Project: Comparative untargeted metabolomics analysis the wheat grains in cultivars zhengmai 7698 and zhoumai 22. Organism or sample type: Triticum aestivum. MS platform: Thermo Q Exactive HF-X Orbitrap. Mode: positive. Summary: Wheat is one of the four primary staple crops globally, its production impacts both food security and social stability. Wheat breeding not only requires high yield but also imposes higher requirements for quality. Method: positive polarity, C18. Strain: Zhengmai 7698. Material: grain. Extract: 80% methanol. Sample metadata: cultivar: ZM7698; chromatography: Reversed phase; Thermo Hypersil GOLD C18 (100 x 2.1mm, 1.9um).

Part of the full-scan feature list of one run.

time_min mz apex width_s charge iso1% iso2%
5.17 265.1549 8.3e6 5 1 14 -
5.17 512.1377 8.3e6 5 1 21 -
5.17 825.2429 4.6e6 5 1 38 -
5.17 353.1343 3.7e6 9 - - -
5.17 547.1429 3.7e6 6 - - -
5.17 413.1421 3.5e6 6 - - -
5.17 339.1073 7.4e6 6 1 16 -
5.17 528.1671 6.7e6 6 1 24 -
5.17 638.5239 4.0e6 4 2 115 -
5.19 298.0971 1.7e7 4 1 13 -
5.19 541.1531 9.9e6 5 - - -
5.19 136.0618 6.8e6 5 - - -
5.19 227.0528 5.5e6 4 - - -
5.19 324.1055 5.3e6 5 - - -
5.19 499.1425 4.7e6 5 - - -
5.19 638.7749 4.5e6 4 2 65 -
5.19 229.1549 2.3e7 8 1 12 -
5.19 158.0966 2.1e7 5 - - -
5.19 157.0836 9.0e6 5 - - -
5.19 375.1161 7.8e6 8 1 18 -
5.19 425.1056 5.4e6 4 - - -
5.19 189.1235 3.6e6 4 - - -
5.20 474.1179 9.4e6 5 1 50 -
5.20 411.0899 7.9e6 4 - - -
5.20 121.0286 5.5e6 4 - - -
5.20 491.1369 3.7e6 7 - - -
5.21 336.1077 6.6e6 5 - - -
5.21 206.0940 5.0e6 2 - - -
5.21 873.1447 5.0e6 6 2 83 -
5.21 433.1322 4.4e6 5 - - -
5.21 137.0598 4.1e6 19 - - -
5.21 698.7172 3.8e6 5 - - -
5.21 727.2081 3.7e6 6 - - -
5.21 245.1433 3.6e6 4 - - -
5.21 698.5164 3.5e6 3 - - -
5.22 213.1710 1.0e7 5 - - -
5.22 628.1870 7.1e6 4 - - -
5.22 710.2407 6.1e6 4 1 40 -
5.22 872.8937 6.0e6 4 2 66 -
5.22 713.2765 4.6e6 5 1 37 -
5.22 1163.2002 4.3e6 9 - - -
5.23 623.2082 2.0e7 4 1 35 -
5.23 221.1286 1.5e7 374 1 14 -
5.23 249.0611 8.4e6 6 - - -
5.23 257.0898 7.0e6 5 - - -
5.23 289.0496 5.9e6 4 - - -
5.23 467.1888 5.2e6 5 - - -
5.23 221.0926 5.2e6 5 - - -
5.23 381.1158 4.7e6 6 - - -
5.23 419.1187 3.8e6 5 - - -
5.23 1162.3680 3.7e6 13 3 155 -
5.23 740.2505 3.5e6 4 - - -
5.23 329.1574 3.4e6 12 - - -
5.23 221.5184 3.3e6 6 - - -
5.24 174.0915 2.0e7 5 1 14 -
5.24 409.1861 1.7e7 5 1 24 -
5.24 189.0685 1.5e7 4 - - -
5.24 206.0947 1.2e7 4 - - -
5.24 241.1048 9.8e6 15 - - -
5.24 117.0701 9.7e6 5 - - -
5.24 411.1261 7.5e6 5 1 24 -
5.24 471.1109 6.7e6 5 - - -
5.24 235.1080 5.9e6 5 - - -
5.24 558.1429 4.9e6 5 - - -
5.24 218.0812 4.5e6 4 - - -
5.24 1395.4412 4.2e6 7 - - -
5.24 116.0497 4.2e6 4 - - -
5.24 653.2196 3.7e6 4 - - -
5.24 305.0217 3.6e6 6 - - -
5.24 447.1333 3.6e6 4 - - -
5.24 221.5128 3.6e6 4 - - -
5.24 256.1908 3.4e6 5 - - -
5.24 140.0496 3.3e6 4 - - -
5.25 425.1783 1.2e7 6 1 22 -
5.25 321.1923 5.2e6 4 - - -
5.25 709.8117 4.2e6 4 - - -
5.25 157.0763 4.2e6 5 - - -
5.25 194.0785 3.8e6 5 - - -
5.25 551.2234 3.8e6 3 - - -
5.25 946.0795 3.4e6 2 - - -
5.26 369.1158 2.5e7 5 - - -
5.26 475.2528 1.2e7 4 1 23 -
5.26 697.2813 1.1e7 4 1 29 -
5.26 802.3281 9.1e6 5 1 55 -
5.26 581.1500 8.3e6 5 1 23 -
5.26 529.2399 4.8e6 4 - - -
5.26 337.1420 4.2e6 4 - - -
5.26 453.2707 4.1e6 4 - - -
5.26 527.1377 4.1e6 6 - - -
5.26 543.1689 4.0e6 5 - - -
5.26 189.0638 3.9e6 5 - - -
5.26 1395.0412 3.8e6 11 - - -
5.26 1394.8410 3.4e6 9 - - -
5.27 185.0812 2.3e7 12 - - -
5.27 419.1524 1.6e7 5 1 20 -
5.27 481.1318 7.4e6 5 - - -
5.27 188.0250 4.8e6 3 - - -
5.27 473.1421 4.6e6 4 - - -
5.27 509.1845 4.4e6 6 - - -
5.27 1395.2419 3.9e6 10 - - -
